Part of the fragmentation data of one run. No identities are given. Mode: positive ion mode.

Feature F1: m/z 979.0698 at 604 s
977.1595 / 100 | 894.9772 / 42 | 818.9686 / 40 | 136.9986 / 37 | 593.3900 / 35 | 318.9721 / 30 | 478.9938 / 30 | 742.9626 / 30 | 184.8782 / 29 | 829.8913 / 29 | 937.9820 / 28 | 676.0966 / 27 | 762.4008 / 27 | 769.5114 / 27 | 878.0260 / 26 | 419.0157 / 25 | 732.9150 / 25 | 749.9713 / 25 | 359.0353 / 24 | 494.0203 / 24 | 741.0830 / 23 | 827.0809 / 23

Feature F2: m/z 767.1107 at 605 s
767.1189 / 100 | 402.9771 / 10 | 400.9823 / 7 | 225.0603 / 6 | 415.0282 / 5 | 490.0480 / 5 | 224.0611 / 5 | 418.9862 / 5 | 419.9846 / 4 | 420.9934 / 4 | 416.0266 / 4 | 149.0441 / 4 | 476.0021 / 4 | 226.0607 / 4 | 355.0598 / 4 | 685.4280 / 3 | 226.0378 / 3 | 356.0576 / 3 | 417.0286 / 3 | 493.0346 / 3 | 401.9703 / 3 | 359.0301 / 3

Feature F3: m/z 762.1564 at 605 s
400.9796 / 100 | 489.0431 / 82 | 355.0663 / 71 | 418.9885 / 56 | 223.0592 / 52 | 415.0216 / 50 | 149.0422 / 49 | 563.0626 / 44 | 490.0477 / 43 | 356.0638 / 39 | 281.0441 / 36 | 491.0530 / 36 | 416.0279 / 32 | 299.0583 / 30 | 535.9655 / 30 | 419.9830 / 29 | 474.9922 / 28 | 402.9783 / 27 | 359.0201 / 26 | 300.0538 / 25 | 401.9838 / 23 | 222.0779 / 23

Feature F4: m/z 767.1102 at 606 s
402.9744 / 100 | 299.0570 / 92 | 416.0423 / 63 | 685.4149 / 62 | 489.0434 / 59 | 224.0687 / 54 | 281.0495 / 52 | 400.9814 / 52 | 476.0051 / 52 | 225.0615 / 49 | 507.0762 / 48 | 327.2510 / 47 | 580.1016 / 46 | 720.7574 / 44 | 239.0886 / 43 | 296.0247 / 43 | 357.0611 / 43 | 685.1964 / 43 | 480.0136 / 42 | 686.4238 / 42 | 765.3867 / 42 | 326.9669 / 42

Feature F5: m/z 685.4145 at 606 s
685.4218 / 100 | 519.2532 / 7 | 683.5187 / 3 | 496.2646 / 3 | 441.2858 / 3 | 521.0417 / 3 | 342.7661 / 3 | 647.3472 / 3 | 415.0185 / 3 | 426.9835 / 3 | 460.9199 / 3 | 519.5540 / 3 | 104.9946 / 3 | 328.9476 / 3 | 360.1786 / 3 | 665.4472 / 3 | 416.0340 / 3 | 421.1154 / 3 | 601.2109 / 3 | 348.1846 / 3 | 445.2590 / 3 | 493.0537 / 3

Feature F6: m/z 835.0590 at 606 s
753.0697 / 100 | 754.0712 / 66 | 755.0706 / 43 | 136.9971 / 26 | 756.0632 / 25 | 776.0557 / 17 | 419.0109 / 14 | 344.9992 / 13 | 211.0168 / 12 | 757.0711 / 12 | 777.0326 / 10 | 345.9976 / 9 | 777.0709 / 9 | 775.0480 / 9 | 347.9991 / 9 | 643.0587 / 9 | 420.0067 / 8 | 778.0445 / 8 | 751.1550 / 7 | 833.0696 / 7 | 832.0884 / 7 | 735.0715 / 7

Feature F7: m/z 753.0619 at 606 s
751.1451 / 100 | 709.3661 / 36 | 711.3577 / 25 | 713.4460 / 19 | 751.2173 / 17 | 713.3632 / 16 | 619.0950 / 15 | 672.3749 / 15 | 447.0147 / 13 | 711.3843 / 13 | 751.2748 / 13 | 673.2982 / 12 | 688.4652 / 12 | 629.4743 / 12 | 668.1122 / 12 | 97.9915 / 11 | 750.1958 / 11 | 147.0577 / 11 | 698.0731 / 11 | 712.4265 / 10 | 608.0369 / 10 | 710.4010 / 10

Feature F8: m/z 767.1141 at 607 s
767.1208 / 100 | 685.4235 / 18 | 477.0018 / 9 | 765.1637 / 9 | 402.9756 / 8 | 359.0219 / 7 | 419.9843 / 7 | 420.9941 / 7 | 239.0945 / 7 | 357.0583 / 7 | 355.0707 / 6 | 373.0933 / 6 | 149.0562 / 6 | 520.2699 / 5 | 400.9795 / 5 | 417.0296 / 5 | 344.9894 / 5 | 147.0940 / 5 | 100.0893 / 5 | 285.0033 / 5 | 686.4241 / 5 | 519.2513 / 4

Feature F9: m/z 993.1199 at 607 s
993.1294 / 100 | 299.0498 / 8 | 298.0877 / 6 | 239.0958 / 6 | 564.1341 / 6 | 240.0856 / 6 | 417.0158 / 6 | 627.0065 / 6 | 826.1555 / 6 | 827.0703 / 6 | 610.2056 / 5 | 723.6425 / 5 | 830.0812 / 5 | 257.9475 / 5 | 610.9703 / 5 | 341.0523 / 5 | 985.3087 / 5 | 345.9763 / 5 | 442.2133 / 5 | 460.9323 / 5 | 536.9342 / 5 | 815.8999 / 5

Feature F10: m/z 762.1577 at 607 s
400.9792 / 100 | 355.0675 / 90 | 223.0602 / 74 | 418.9896 / 69 | 359.0280 / 65 | 489.0507 / 52 | 371.0974 / 50 | 285.0070 / 48 | 474.9921 / 41 | 356.0677 / 37 | 372.0962 / 37 | 224.0596 / 35 | 417.0387 / 34 | 357.0441 / 33 | 221.0958 / 32 | 505.0803 / 32 | 342.0107 / 31 | 490.0493 / 31 | 415.0265 / 29 | 346.9608 / 28 | 401.9841 / 28 | 491.0506 / 27

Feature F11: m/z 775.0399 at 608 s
211.0218 / 100 | 136.9975 / 94 | 345.0002 / 90 | 775.0305 / 88 | 345.9983 / 85 | 772.1301 / 82 | 476.9921 / 75 | 133.0850 / 72 | 420.0430 / 68 | 693.1169 / 67 | 745.1719 / 61 | 177.1181 / 60 | 661.0389 / 59 | 352.9504 / 56 | 149.0473 / 53 | 232.2173 / 53 | 210.0805 / 52 | 773.2410 / 52 | 402.9803 / 51 | 690.5018 / 51 | 270.9760 / 50 | 450.2791 / 50

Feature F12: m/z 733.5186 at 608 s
284.1475 / 100 | 534.9690 / 84 | 612.1088 / 84 | 490.8088 / 80 | 360.8998 / 76 | 511.3058 / 76 | 632.7566 / 76 | 666.4223 / 76 | 729.0287 / 75 | 184.2086 / 73 | 359.0474 / 73 | 638.0951 / 73 | 728.9059 / 73 | 490.0426 / 69 | 562.9687 / 69 | 700.0554 / 67 | 401.9749 / 65 | 440.1963 / 65 | 724.5530 / 65 | 731.2072 / 65 | 666.2119 / 64 | 407.9495 / 62

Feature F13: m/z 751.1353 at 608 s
709.3768 / 100 | 300.0689 / 58 | 710.3734 / 52 | 749.5080 / 44 | 711.3631 / 42 | 659.0914 / 40 | 226.2470 / 38 | 642.9114 / 36 | 557.5182 / 35 | 645.7886 / 34 | 147.0605 / 32 | 369.9775 / 31 | 671.1638 / 30 | 326.9634 / 30 | 478.0247 / 30 | 476.9981 / 29 | 691.5472 / 29 | 201.1276 / 28 | 566.0397 / 28 | 726.1329 / 28 | 749.2106 / 28 | 651.1360 / 27

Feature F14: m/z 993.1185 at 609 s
991.1996 / 100 | 296.1035 / 82 | 582.3597 / 82 | 418.9596 / 76 | 563.0867 / 66 | 356.0533 / 65 | 596.9376 / 65 | 541.3027 / 63 | 715.0883 / 58 | 931.0295 / 58 | 229.1005 / 56 | 565.0608 / 56 | 717.0998 / 56 | 817.1388 / 56 | 888.0558 / 55 | 255.9396 / 52 | 640.7501 / 52 | 802.9612 / 52 | 924.0647 / 52 | 610.9826 / 50 | 756.7792 / 50 | 973.0664 / 50

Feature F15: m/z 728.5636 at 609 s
685.4223 / 100 | 686.4294 / 48 | 687.4231 / 17 | 685.5309 / 10 | 139.1463 / 9 | 202.1329 / 8 | 669.1877 / 8 | 147.0722 / 7 | 557.1708 / 7 | 177.1048 / 7 | 668.1226 / 7 | 183.2113 / 7 | 385.3727 / 7 | 425.0851 / 7 | 357.0493 / 6 | 725.3561 / 6 | 184.8826 / 6 | 201.1192 / 6 | 297.3023 / 6 | 474.9731 / 6 | 189.1316 / 6 | 293.9823 / 6

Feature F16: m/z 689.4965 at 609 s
686.4305 / 100 | 687.4377 / 43 | 133.0845 / 19 | 685.4114 / 19 | 341.0165 / 18 | 482.9685 / 13 | 223.0582 / 12 | 427.0088 / 11 | 623.0111 / 11 | 419.9906 / 11 | 654.5209 / 11 | 605.3880 / 11 | 234.1276 / 10 | 75.0648 / 10 | 684.2725 / 10 | 498.2831 / 10 | 681.9348 / 10 | 359.0387 / 10 | 629.8596 / 10 | 685.6673 / 10 | 512.1973 / 9 | 631.1528 / 9

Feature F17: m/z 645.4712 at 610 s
643.1957 / 100 | 561.4035 / 42 | 133.0870 / 41 | 129.9898 / 39 | 564.9680 / 37 | 186.1467 / 37 | 265.1588 / 33 | 355.0655 / 33 | 396.7227 / 33 | 561.3721 / 32 | 155.9324 / 32 | 561.2449 / 32 | 466.8232 / 31 | 221.1411 / 29 | 497.2724 / 29 | 643.1151 / 29 | 273.1811 / 29 | 298.1165 / 29 | 407.6897 / 29 | 525.8843 / 29 | 562.3054 / 29 | 520.2584 / 28

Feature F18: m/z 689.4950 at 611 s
686.4252 / 100 | 687.4306 / 40 | 280.0370 / 14 | 179.1168 / 14 | 685.4289 / 13 | 190.1674 / 13 | 686.1897 / 13 | 359.0108 / 12 | 211.9791 / 12 | 239.0894 / 11 | 299.0476 / 11 | 640.8981 / 11 | 129.9875 / 11 | 568.1820 / 11 | 569.1399 / 11 | 345.9736 / 10 | 342.7746 / 10 | 497.2635 / 10 | 652.4022 / 10 | 475.9936 / 10 | 687.2119 / 10 | 222.0854 / 10

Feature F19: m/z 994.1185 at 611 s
850.6180 / 100 | 475.0353 / 96 | 141.1147 / 92 | 188.9627 / 92 | 730.1113 / 92 | 857.0131 / 92 | 609.0151 / 90 | 691.9417 / 88 | 845.0941 / 81 | 865.7175 / 81 | 931.0021 / 77 | 623.0419 / 75 | 991.2205 / 71 | 835.0250 / 69 | 915.2208 / 69 | 149.0423 / 67 | 729.8749 / 67 | 991.0452 / 65 | 814.0292 / 63 | 827.0566 / 63 | 753.1099 / 62 | 937.4814 / 62

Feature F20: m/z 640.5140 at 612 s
177.1093 / 100 | 371.2213 / 84 | 133.0858 / 71 | 623.5135 / 63 | 221.1367 / 62 | 559.3611 / 51 | 170.2001 / 46 | 327.2049 / 46 | 254.2884 / 43 | 126.8549 / 42 | 637.3232 / 41 | 385.3677 / 38 | 468.1339 / 38 | 186.9929 / 38 | 579.5089 / 35 | 517.2367 / 34 | 640.5220 / 34 | 448.3366 / 33 | 143.9778 / 32 | 359.0103 / 32 | 416.0307 / 32 | 309.3293 / 32

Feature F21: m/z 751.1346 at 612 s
411.0947 / 100 | 709.3956 / 79 | 287.0145 / 68 | 326.9841 / 61 | 710.3858 / 61 | 412.0955 / 56 | 418.0273 / 54 | 709.3564 / 45 | 736.1539 / 45 | 240.1048 / 43 | 357.0837 / 41 | 400.9964 / 41 | 240.1602 / 41 | 402.9790 / 40 | 360.0283 / 38 | 168.0433 / 37 | 268.9826 / 36 | 284.0374 / 36 | 300.0556 / 36 | 400.9726 / 36 | 427.3007 / 36 | 491.0478 / 36

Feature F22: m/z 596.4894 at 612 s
519.2535 / 100 | 580.4801 / 81 | 327.2004 / 55 | 386.4036 / 47 | 184.2116 / 38 | 221.1330 / 38 | 133.0776 / 33 | 178.1066 / 33 | 283.1867 / 33 | 593.8767 / 33 | 384.9521 / 33 | 579.4780 / 33 | 588.3023 / 33 | 385.3814 / 32 | 133.1006 / 31 | 141.1665 / 31 | 155.1732 / 31 | 195.1269 / 31 | 268.9898 / 31 | 249.9626 / 30 | 311.3129 / 29 | 553.3099 / 29

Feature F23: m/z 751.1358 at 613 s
402.9814 / 100 | 511.0901 / 64 | 286.9945 / 50 | 411.0873 / 49 | 417.0227 / 46 | 415.0327 / 41 | 491.0472 / 41 | 431.0686 / 36 | 400.9861 / 35 | 293.0223 / 33 | 346.9641 / 33 | 420.9948 / 33 | 401.9786 / 31 | 326.9713 / 31 | 357.0530 / 31 | 749.4692 / 31 | 412.0881 / 30 | 375.2371 / 30 | 422.0181 / 30 | 359.0231 / 29 | 371.1079 / 29 | 419.0324 / 29

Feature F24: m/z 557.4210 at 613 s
497.5913 / 100 | 395.4164 / 98 | 361.8495 / 97 | 544.8304 / 95 | 184.8871 / 93 | 476.8657 / 91 | 555.2117 / 91 | 537.8852 / 88 | 231.9876 / 86 | 379.2036 / 86 | 367.0809 / 84 | 477.9562 / 84 | 548.2521 / 81 | 478.0215 / 78 | 133.0810 / 76 | 329.2117 / 76 | 544.4871 / 76 | 555.8961 / 76 | 180.1161 / 74 | 331.7567 / 72 | 333.2071 / 72 | 318.8030 / 71

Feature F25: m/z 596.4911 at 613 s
133.0843 / 100 | 177.1094 / 90 | 184.8817 / 70 | 579.4628 / 61 | 519.2568 / 60 | 327.3346 / 59 | 341.3473 / 57 | 99.1210 / 45 | 491.4331 / 45 | 97.0981 / 43 | 175.0231 / 40 | 310.3077 / 40 | 541.3178 / 40 | 497.2498 / 38 | 265.1521 / 37 | 221.1291 / 36 | 580.5066 / 36 | 224.1616 / 35 | 239.1476 / 35 | 297.3133 / 35 | 355.1176 / 35 | 552.3338 / 34

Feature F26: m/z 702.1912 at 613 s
355.0649 / 100 | 223.0623 / 35 | 356.0657 / 31 | 359.0210 / 29 | 429.0827 / 28 | 299.0585 / 26 | 357.0639 / 26 | 341.0148 / 26 | 281.0486 / 24 | 371.0989 / 20 | 285.0083 / 19 | 149.0429 / 15 | 372.0921 / 14 | 431.0785 / 14 | 300.0589 / 12 | 224.0636 / 12 | 430.0866 / 12 | 360.0239 / 11 | 266.9970 / 11 | 225.0440 / 11 | 297.0783 / 10 | 282.0490 / 9

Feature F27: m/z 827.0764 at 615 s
625.0306 / 100 | 281.0488 / 84 | 685.0096 / 72 | 536.9581 / 65 | 356.0626 / 59 | 626.0288 / 54 | 538.9401 / 51 | 552.0132 / 45 | 224.0551 / 43 | 685.9902 / 42 | 207.0254 / 42 | 551.0162 / 39 | 643.0842 / 39 | 493.0351 / 38 | 774.0849 / 36 | 474.9877 / 35 | 641.0545 / 35 | 642.0661 / 35 | 623.0178 / 34 | 537.9640 / 33 | 596.9295 / 33 | 169.0792 / 32

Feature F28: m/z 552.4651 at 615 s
283.1667 / 100 | 284.1725 / 89 | 469.3816 / 82 | 536.4525 / 76 | 521.3350 / 70 | 285.1790 / 67 | 345.0063 / 62 | 134.0917 / 57 | 373.1609 / 57 | 117.0840 / 56 | 427.3474 / 56 | 367.1734 / 55 | 419.8414 / 55 | 239.1380 / 54 | 278.9471 / 54 | 331.1277 / 52 | 478.8616 / 52 | 497.2690 / 51 | 550.6300 / 50 | 178.1178 / 48 | 240.1519 / 48 | 538.2470 / 48

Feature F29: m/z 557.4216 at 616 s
145.8121 / 100 | 519.2628 / 93 | 548.2214 / 84 | 169.1905 / 83 | 554.9232 / 83 | 373.0920 / 81 | 473.4559 / 79 | 346.6818 / 78 | 361.7343 / 76 | 421.3016 / 76 | 104.9893 / 74 | 514.0959 / 74 | 384.9070 / 72 | 419.8865 / 72 | 460.2270 / 71 | 185.8868 / 69 | 157.1071 / 67 | 397.8812 / 67 | 493.2421 / 67 | 175.0263 / 65 | 511.1289 / 65 | 537.4772 / 65

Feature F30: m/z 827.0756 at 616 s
223.0677 / 100 | 536.9626 / 90 | 299.0609 / 83 | 625.0488 / 74 | 149.0462 / 71 | 609.9762 / 65 | 300.0672 / 64 | 773.0825 / 63 | 552.0261 / 56 | 642.0626 / 55 | 301.0564 / 53 | 207.0321 / 53 | 641.0715 / 51 | 225.0496 / 49 | 492.0310 / 49 | 594.9153 / 49 | 224.0637 / 48 | 226.0450 / 47 | 281.0474 / 46 | 553.0391 / 46 | 462.9477 / 42 | 550.0089 / 40

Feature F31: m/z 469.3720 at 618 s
385.1976 / 100 | 185.0122 / 48 | 326.9761 / 46 | 374.7879 / 46 | 199.2213 / 43 | 155.0327 / 42 | 380.0884 / 42 | 385.1880 / 42 | 467.3849 / 39 | 184.8868 / 38 | 211.9913 / 38 | 322.1219 / 38 | 385.1712 / 37 | 467.3317 / 34 | 391.9379 / 33 | 217.0943 / 32 | 407.8555 / 31 | 465.0046 / 31 | 465.3263 / 30 | 325.1914 / 29 | 387.1732 / 29 | 130.0877 / 28

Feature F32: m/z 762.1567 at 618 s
355.0681 / 100 | 223.0621 / 59 | 400.9807 / 57 | 474.9982 / 45 | 489.0499 / 36 | 415.0316 / 32 | 299.0620 / 29 | 356.0663 / 28 | 371.0982 / 25 | 563.0674 / 24 | 418.9948 / 22 | 221.0810 / 22 | 285.0072 / 21 | 357.0640 / 20 | 564.0645 / 20 | 149.0445 / 19 | 266.9971 / 19 | 490.0507 / 19 | 147.0620 / 18 | 225.0437 / 17 | 416.0367 / 17 | 491.0486 / 16

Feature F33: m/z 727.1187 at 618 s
685.4285 / 100 | 686.4324 / 59 | 725.5640 / 13 | 400.9792 / 13 | 300.0707 / 12 | 149.1253 / 12 | 200.1570 / 11 | 253.2853 / 11 | 491.1599 / 11 | 233.1772 / 10 | 685.7068 / 10 | 550.9907 / 10 | 356.0564 / 10 | 687.4412 / 10 | 129.9879 / 9 | 550.4821 / 9 | 725.1677 / 9 | 603.2886 / 9 | 299.0595 / 9 | 227.2006 / 8 | 149.0524 / 8 | 587.5527 / 8

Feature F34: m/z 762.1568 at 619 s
355.0668 / 100 | 223.0625 / 47 | 415.0349 / 46 | 474.9958 / 40 | 400.9832 / 38 | 371.0970 / 37 | 281.0489 / 33 | 299.0606 / 32 | 489.0539 / 27 | 285.0077 / 27 | 147.0659 / 23 | 357.0644 / 23 | 356.0679 / 20 | 490.0487 / 19 | 418.9910 / 19 | 476.0010 / 18 | 266.9958 / 18 | 372.0955 / 17 | 564.0739 / 17 | 224.0611 / 17 | 563.0668 / 17 | 416.0339 / 16

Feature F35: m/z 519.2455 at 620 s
517.3627 / 100 | 184.8813 / 54 | 381.3419 / 50 | 344.3386 / 29 | 215.0366 / 28 | 283.2518 / 28 | 311.2935 / 28 | 172.9752 / 27 | 358.1570 / 26 | 261.0407 / 25 | 272.9422 / 24 | 418.7019 / 24 | 419.4957 / 24 | 516.2855 / 23 | 429.3235 / 22 | 419.2230 / 22 | 509.0230 / 22 | 120.0529 / 21 | 436.2819 / 21 | 516.3970 / 19 | 368.9479 / 18 | 323.1651 / 18

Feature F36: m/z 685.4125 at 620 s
519.2531 / 100 | 553.3425 / 78 | 123.1205 / 74 | 566.1281 / 74 | 133.0796 / 72 | 415.0352 / 72 | 617.1605 / 72 | 585.5394 / 65 | 601.4602 / 65 | 610.4504 / 65 | 611.4341 / 65 | 662.1049 / 65 | 683.4286 / 63 | 223.0680 / 62 | 605.4296 / 60 | 683.4796 / 60 | 462.9517 / 59 | 603.4740 / 59 | 441.1672 / 56 | 683.2397 / 56 | 552.3169 / 53 | 682.5389 / 51

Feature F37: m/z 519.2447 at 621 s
517.3708 / 100 | 357.1340 / 37 | 316.0759 / 30 | 281.2970 / 28 | 516.4011 / 27 | 105.9981 / 26 | 251.1420 / 26 | 504.2734 / 23 | 482.2758 / 23 | 210.1883 / 22 | 516.3466 / 21 | 433.9254 / 18 | 504.2109 / 18 | 429.2077 / 18 | 517.2889 / 18 | 251.0305 / 17 | 308.1050 / 16 | 280.1808 / 16 | 436.9878 / 16 | 441.3385 / 16 | 299.1034 / 15 | 358.1381 / 14

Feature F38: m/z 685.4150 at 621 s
683.4475 / 100 | 683.2324 / 94 | 592.4220 / 76 | 184.8864 / 74 | 133.0805 / 66 | 471.7401 / 65 | 496.2592 / 65 | 554.5256 / 60 | 683.5615 / 60 | 300.6775 / 59 | 606.3995 / 59 | 177.1122 / 57 | 608.4628 / 56 | 553.3427 / 55 | 629.0646 / 55 | 186.9840 / 54 | 604.4472 / 54 | 498.2481 / 51 | 587.5435 / 51 | 519.2720 / 50 | 608.1539 / 50 | 546.5563 / 49

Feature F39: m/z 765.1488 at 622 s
149.0466 / 100 | 685.4263 / 85 | 763.1757 / 77 | 489.0445 / 73 | 328.9643 / 70 | 357.0667 / 66 | 417.0289 / 66 | 639.0894 / 63 | 225.0517 / 59 | 686.4230 / 59 | 478.9457 / 55 | 491.0208 / 54 | 229.1773 / 53 | 355.0653 / 53 | 221.0869 / 52 | 363.9839 / 52 | 690.1877 / 50 | 726.8560 / 48 | 99.0740 / 47 | 102.1256 / 47 | 412.0826 / 47 | 445.1068 / 47

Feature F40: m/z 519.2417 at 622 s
517.3623 / 100 | 336.9323 / 24 | 364.1585 / 22 | 163.0295 / 20 | 437.2461 / 19 | 183.0134 / 19 | 307.0999 / 19 | 516.3858 / 18 | 312.2837 / 17 | 419.2229 / 17 | 100.1099 / 16 | 186.9921 / 16 | 336.1954 / 16 | 376.2911 / 16 | 505.2211 / 16 | 227.9387 / 15 | 265.0691 / 15 | 189.0016 / 15 | 378.3577 / 15 | 461.3245 / 15 | 328.8453 / 14 | 474.2961 / 14

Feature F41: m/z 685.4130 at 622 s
683.2402 / 100 | 683.4381 / 99 | 553.3242 / 97 | 665.4639 / 86 | 97.1027 / 78 | 519.2486 / 72 | 521.0693 / 72 | 149.8746 / 69 | 554.3210 / 69 | 281.1179 / 67 | 440.1920 / 65 | 184.9019 / 64 | 605.4234 / 64 | 133.0839 / 62 | 329.0480 / 61 | 609.3721 / 61 | 253.0867 / 60 | 666.4592 / 60 | 234.9364 / 58 | 629.6948 / 58 | 665.4318 / 58 | 363.2189 / 57

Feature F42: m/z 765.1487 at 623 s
685.4263 / 100 | 400.9835 / 43 | 304.0358 / 28 | 524.0286 / 28 | 703.4174 / 26 | 639.1010 / 25 | 202.1913 / 23 | 147.0663 / 23 | 272.0992 / 23 | 150.0451 / 22 | 763.1848 / 22 | 100.1102 / 21 | 686.4326 / 21 | 101.1155 / 20 | 762.2666 / 20 | 296.9486 / 20 | 359.0209 / 20 | 416.0501 / 20 | 733.8926 / 20 | 282.0489 / 20 | 418.0481 / 20 | 460.9413 / 20

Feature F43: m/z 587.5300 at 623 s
259.2452 / 100 | 407.2506 / 94 | 585.4490 / 94 | 186.0800 / 91 | 345.0040 / 91 | 163.0020 / 83 | 293.7362 / 74 | 521.2463 / 68 | 566.6459 / 68 | 419.0204 / 64 | 519.2793 / 64 | 585.3731 / 62 | 576.4727 / 60 | 427.2053 / 55 | 571.1946 / 55 | 318.9188 / 53 | 585.3346 / 51 | 582.5955 / 45 | 389.9182 / 42

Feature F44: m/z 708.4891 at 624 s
551.3247 / 100 | 495.2633 / 99 | 607.3851 / 85 | 663.4503 / 71 | 496.2680 / 46 | 552.3292 / 45 | 608.3900 / 31 | 664.4547 / 23 | 439.2036 / 21 | 609.3963 / 15 | 665.4534 / 12 | 553.3288 / 11 | 440.2025 / 8 | 607.2839 / 5 | 497.2651 / 5 | 663.6135 / 4 | 363.1800 / 4 | 383.1249 / 4 | 392.1638 / 4 | 705.5071 / 4 | 589.7406 / 4 | 662.2213 / 4

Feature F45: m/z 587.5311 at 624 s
585.5167 / 100 | 479.0691 / 92 | 375.1667 / 82 | 361.1150 / 75 | 184.8885 / 69 | 268.9953 / 67 | 419.2120 / 64 | 229.1088 / 63 | 301.9038 / 61 | 365.1279 / 61 | 585.3966 / 61 | 247.2087 / 48 | 362.9955 / 48 | 396.9314 / 46 | 507.0480 / 46 | 324.8951 / 43 | 501.3682 / 40 | 585.5587 / 39 | 301.0406 / 37 | 343.9302 / 37 | 576.7834 / 30

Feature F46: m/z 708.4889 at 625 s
551.3259 / 100 | 495.2638 / 95 | 607.3868 / 80 | 663.4521 / 64 | 608.3913 / 40 | 552.3292 / 35 | 664.4545 / 35 | 496.2675 / 29 | 439.2025 / 26 | 553.3256 / 14 | 665.4545 / 10 | 440.2058 / 9 | 497.2692 / 8 | 383.1391 / 7 | 554.3306 / 4 | 610.4144 / 4 | 551.4586 / 3 | 609.3979 / 3 | 384.1450 / 3 | 308.1126 / 2 | 666.4505 / 2 | 607.6069 / 2

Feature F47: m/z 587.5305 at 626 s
564.4579 / 100 | 251.9814 / 98 | 397.7052 / 92 | 585.5444 / 91 | 545.3882 / 85 | 584.1965 / 83 | 187.0013 / 81 | 585.4260 / 74 | 400.4264 / 72 | 516.5865 / 70 | 566.1696 / 70 | 294.0234 / 68 | 313.9145 / 66 | 584.4898 / 66 | 519.2602 / 64 | 569.5577 / 64 | 436.2635 / 62 | 436.9823 / 62 | 479.0309 / 62 | 184.8835 / 60 | 227.1270 / 60 | 585.5107 / 60

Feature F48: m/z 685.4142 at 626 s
608.3837 / 100 | 496.2630 / 97 | 497.2704 / 89 | 609.3989 / 89 | 553.3379 / 67 | 664.4560 / 65

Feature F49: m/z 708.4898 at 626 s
551.3284 / 100 | 607.3893 / 79 | 495.2650 / 66 | 663.4527 / 63 | 664.4539 / 39 | 552.3294 / 35 | 608.3920 / 32 | 496.2672 / 31 | 439.2018 / 14 | 609.3887 / 13 | 665.4499 / 11 | 553.3326 / 7 | 497.2702 / 7 | 440.2075 / 6 | 666.4576 / 4 | 554.3311 / 2 | 383.1463 / 2 | 610.4078 / 2 | 496.3284 / 2 | 664.5604 / 2 | 535.2889 / 2

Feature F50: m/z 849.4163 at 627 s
685.4336 / 100 | 686.4360 / 53 | 687.4429 / 12 | 186.9905 / 10 | 847.1522 / 8 | 371.0999 / 7 | 811.1121 / 7 | 409.7681 / 6 | 686.3574 / 6 | 286.0314 / 6 | 347.0064 / 6 | 518.0614 / 6 | 211.0123 / 6 | 434.0528 / 6 | 788.1248 / 6 | 357.0877 / 5 | 104.9857 / 5 | 211.9927 / 5 | 491.0574 / 5 | 764.2087 / 5 | 476.0052 / 5 | 646.9091 / 5

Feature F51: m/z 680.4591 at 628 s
495.2653 / 100 | 663.4540 / 100 | 551.3253 / 99 | 607.3888 / 70 | 496.2637 / 41 | 552.3242 / 40 | 439.1964 / 38 | 664.4501 / 35 | 608.3916 / 30 | 497.2719 / 17 | 553.3298 / 14 | 665.4489 / 14 | 607.4645 / 12 | 678.5079 / 12 | 117.0699 / 11 | 332.9565 / 10 | 609.3904 / 9 | 677.4726 / 9 | 349.0208 / 9 | 440.2039 / 8 | 48.9655 / 8 | 129.9843 / 8

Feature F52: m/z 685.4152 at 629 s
496.2657 / 100

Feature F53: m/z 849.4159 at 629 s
685.4335 / 100 | 686.4371 / 39 | 687.4360 / 14 | 685.5193 / 8 | 136.9972 / 6 | 345.0002 / 6 | 186.9947 / 5 | 211.0175 / 5 | 346.0041 / 4 | 688.4309 / 4 | 688.4756 / 4 | 285.0421 / 4 | 419.0309 / 3 | 526.8989 / 3 | 628.5513 / 3 | 104.9926 / 3 | 213.0107 / 3 | 689.7677 / 3 | 188.1457 / 3 | 229.7757 / 3 | 685.5651 / 3 | 686.2098 / 3

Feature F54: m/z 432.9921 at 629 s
186.9959 / 100 | 104.9908 / 50 | 184.8912 / 24 | 268.9970 / 15 | 266.9979 / 14 | 105.9909 / 13 | 201.0094 / 11 | 431.3193 / 11 | 216.9967 / 11 | 142.9460 / 11 | 133.1001 / 10 | 88.9945 / 10 | 184.9868 / 10 | 250.1515 / 10 | 266.8924 / 9 | 203.0587 / 9 | 182.8966 / 8 | 269.9971 / 8 | 430.3312 / 8 | 187.9985 / 8 | 267.8890 / 8 | 389.3553 / 8

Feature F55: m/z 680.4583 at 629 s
495.2655 / 100 | 551.3322 / 80 | 607.3883 / 75 | 663.4517 / 47 | 664.4625 / 43 | 608.3892 / 38 | 496.2646 / 37 | 552.3285 / 31 | 439.2119 / 26 | 186.9969 / 22 | 551.4059 / 15 | 609.4017 / 10 | 497.2644 / 9 | 665.4533 / 9 | 553.3378 / 8 | 497.1054 / 7 | 496.4893 / 7 | 440.1965 / 7 | 307.1035 / 6 | 495.9577 / 6 | 308.8834 / 6 | 492.6992 / 6

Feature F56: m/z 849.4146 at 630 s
685.4367 / 100 | 686.4402 / 52 | 687.4413 / 20 | 137.0003 / 6 | 186.9972 / 5 | 104.9896 / 4 | 687.5585 / 4 | 211.0361 / 3 | 419.0195 / 3 | 685.6078 / 3 | 211.0159 / 3 | 661.0709 / 3 | 188.0009 / 3 | 188.1656 / 3 | 767.1298 / 3 | 341.0445 / 3 | 233.1773 / 2 | 704.4547 / 2 | 345.0022 / 2 | 189.1419 / 2 | 285.0441 / 2 | 287.0363 / 2

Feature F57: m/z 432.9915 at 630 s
186.9960 / 100 | 104.9919 / 92 | 184.8887 / 34 | 187.9984 / 30 | 269.0009 / 30 | 351.2146 / 20 | 63.9845 / 13 | 189.0723 / 12 | 184.9786 / 11 | 225.0027 / 11 | 224.8894 / 10 | 431.3585 / 10 | 270.0425 / 10 | 225.9045 / 10 | 110.1047 / 9 | 266.8968 / 9 | 270.0033 / 9 | 185.8893 / 9 | 193.1298 / 9 | 352.9646 / 8 | 349.2013 / 8 | 371.1751 / 8

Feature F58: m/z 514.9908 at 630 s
186.9950 / 100 | 268.9990 / 76 | 104.9920 / 26 | 513.4081 / 15 | 184.8917 / 14 | 266.8893 / 13 | 270.0039 / 12 | 430.2977 / 11 | 111.9803 / 9 | 270.0425 / 8 | 162.9503 / 8 | 105.9942 / 8 | 513.4735 / 8 | 369.9998 / 7 | 59.9382 / 7 | 268.9619 / 7 | 299.0043 / 7 | 182.8920 / 6 | 140.9682 / 6 | 248.9431 / 6 | 270.8633 / 6 | 159.9686 / 5

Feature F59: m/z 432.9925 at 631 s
186.9969 / 100 | 104.9917 / 75 | 269.0018 / 36 | 184.8928 / 12 | 188.0054 / 9 | 105.9966 / 5 | 184.9812 / 5 | 185.8958 / 5 | 180.9858 / 5 | 225.0846 / 5 | 67.9254 / 5 | 149.0237 / 5 | 231.9928 / 4 | 266.7893 / 4 | 64.0708 / 4 | 271.1104 / 4 | 220.1799 / 4 | 287.0110 / 4 | 431.2763 / 4 | 253.0242 / 3 | 144.0026 / 3 | 248.9633 / 3

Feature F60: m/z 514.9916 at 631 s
186.9970 / 100 | 269.0014 / 68 | 104.9926 / 43 | 184.8903 / 17 | 266.8951 / 11 | 513.4122 / 9 | 270.0081 / 8 | 256.2769 / 7 | 271.9755 / 6 | 353.1684 / 5 | 99.0520 / 5 | 231.2422 / 5 | 188.0009 / 5 | 267.8902 / 5 | 97.9605 / 4 | 267.0102 / 4 | 271.7591 / 4 | 351.0026 / 4 | 403.7331 / 4 | 71.0636 / 4 | 187.9457 / 4 | 245.1157 / 4

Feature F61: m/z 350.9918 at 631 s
104.9927 / 100 | 186.9969 / 59 | 184.8918 / 15 | 269.0003 / 12 | 266.9818 / 5 | 188.0051 / 4 | 225.8848 / 4 | 105.9982 / 3 | 349.1729 / 3 | 94.1194 / 3 | 188.9968 / 3 | 225.0935 / 3 | 185.8938 / 2 | 106.0595 / 2 | 272.1034 / 2 | 348.9878 / 2 | 188.9339 / 2 | 289.0326 / 2 | 46.0613 / 2 | 105.8630 / 2 | 162.9538 / 2 | 266.8965 / 2

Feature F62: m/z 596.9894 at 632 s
269.0008 / 100 | 186.9970 / 89 | 104.9917 / 40 | 184.8893 / 15 | 266.8959 / 14 | 270.0068 / 13 | 433.0043 / 11 | 348.9008 / 9 | 519.2672 / 6 | 156.1047 / 6 | 262.8961 / 6 | 282.2884 / 6 | 351.0787 / 6 | 187.9968 / 6 | 506.8943 / 6 | 129.9859 / 5 | 478.8772 / 5 | 499.2984 / 5 | 109.1039 / 5 | 186.9112 / 5 | 351.9063 / 5 | 369.7801 / 5

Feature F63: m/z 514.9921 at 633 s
186.9985 / 100 | 269.0029 / 54 | 104.9928 / 42 | 188.0027 / 8 | 184.8903 / 7 | 270.0089 / 7 | 105.9978 / 3 | 266.9029 / 3 | 513.4175 / 3 | 185.8857 / 3 | 271.0063 / 2 | 169.0263 / 2 | 164.9329 / 2 | 189.0067 / 2 | 77.1034 / 2

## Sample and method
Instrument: impact
Study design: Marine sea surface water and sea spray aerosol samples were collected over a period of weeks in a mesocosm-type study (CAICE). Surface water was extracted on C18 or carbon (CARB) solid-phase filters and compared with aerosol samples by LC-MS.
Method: injection 10 uL
Material: sea spray aerosol
Extract: aerosol headspace collection
Study: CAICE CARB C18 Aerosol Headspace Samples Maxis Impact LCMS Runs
